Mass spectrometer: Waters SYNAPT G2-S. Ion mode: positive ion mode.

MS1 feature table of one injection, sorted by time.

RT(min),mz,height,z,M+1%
9.85,453.441,4.5e2,-,-
9.85,621.369,3.4e2,-,-
9.86,656.530,1.5e3,-,-
9.86,556.404,8.9e2,-,-
9.86,688.477,7.9e2,-,-
9.86,792.591,5.6e2,-,-
9.86,832.684,3.8e2,-,-
9.88,612.503,1.6e3,-,-
9.88,240.234,4.5e2,-,-
9.88,601.427,4.2e2,-,-
9.90,568.477,2.5e3,-,-
9.90,354.283,4.9e2,-,-
9.90,512.376,4.4e2,-,-
9.90,732.585,4.1e2,-,-
9.90,533.305,3.8e2,-,-
9.91,524.451,2.2e3,-,-
9.91,792.589,4.8e2,-,-
9.91,507.367,4.3e2,-,-
9.93,353.303,9.9e2,-,-
9.93,480.426,7.7e2,-,-
9.95,803.541,3.7e3,-,-
9.95,347.315,5.3e2,-,-
9.95,817.674,3.8e2,-,-
9.98,409.271,7.0e3,-,-
9.98,149.024,2.7e3,-,-
9.98,548.425,1.7e3,2,62
9.98,539.911,8.6e2,2,53
9.98,810.757,6.5e2,-,-
9.98,495.306,5.8e2,-,-
9.98,1078.815,5.0e2,-,-
9.98,551.501,4.7e2,-,-
9.98,808.737,4.4e2,-,-
9.98,726.534,4.0e2,1,49
9.99,391.342,5.7e2,-,-
9.99,714.587,5.0e2,1,60
9.99,811.585,4.9e2,1,61
9.99,786.585,3.5e2,-,-
10.01,703.490,4.2e2,-,-
10.01,829.714,4.0e2,-,-
10.01,803.651,3.7e2,1,72
10.03,521.381,1.2e3,-,-
10.03,565.385,1.1e3,-,-
10.03,355.284,9.3e2,-,-
10.03,705.501,8.9e2,1,28
10.03,817.664,6.4e2,-,-
10.03,493.350,6.2e2,-,-
10.03,717.562,4.7e2,-,-
10.03,719.516,4.6e2,-,-
10.03,795.616,4.5e2,1,54
10.03,829.663,4.3e2,-,-
10.03,824.774,4.3e2,-,-
10.03,841.668,4.1e2,-,-
10.03,839.287,4.0e2,-,-
10.03,733.515,4.0e2,1,50
10.03,823.314,4.0e2,-,-
10.03,790.647,4.0e2,-,-
10.03,430.388,3.8e2,-,-
10.03,813.596,3.8e2,-,-
10.03,815.710,3.7e2,-,-
10.03,594.367,3.7e2,-,-
10.03,593.417,3.4e2,-,-
10.05,401.236,9.6e2,-,-
10.05,871.712,5.7e2,-,-
10.05,815.652,5.1e2,-,-
10.05,628.499,4.8e2,-,-
10.05,795.604,4.4e2,1,55
10.05,361.362,4.3e2,-,-
10.05,845.705,4.0e2,-,-
10.05,814.591,3.9e2,-,-
10.05,732.593,3.8e2,-,-
10.05,350.254,3.7e2,-,-
10.05,787.680,3.4e2,-,-
10.05,855.686,3.4e2,1,77
10.05,799.676,3.4e2,-,-
10.06,540.445,8.9e2,-,-
10.06,601.435,6.2e2,-,-
10.06,733.537,4.9e2,-,-
10.06,814.581,3.4e2,-,-
10.08,584.472,5.8e2,-,-
10.08,496.419,5.0e2,-,-
10.08,705.507,4.5e2,1,56
10.10,311.294,1.2e3,-,-
10.10,467.457,4.4e2,-,-
10.11,621.375,5.0e2,-,-
10.11,831.683,4.4e2,-,-
10.11,701.531,4.0e2,-,-
10.11,605.399,3.9e2,-,-
10.11,173.079,3.6e2,-,-
10.13,298.347,3.5e2,-,-
10.17,908.701,3.8e2,-,-
10.18,402.358,3.6e2,-,-
10.20,577.444,2.5e3,2,46
10.20,338.342,1.8e3,-,-
10.20,577.944,9.3e2,2,51
10.20,124.087,7.3e2,-,-
10.20,897.729,3.4e2,-,-
10.22,466.534,8.1e2,-,-
10.22,770.552,4.0e2,-,-
10.25,568.933,5.3e2,2,79
10.25,768.705,5.1e2,-,-
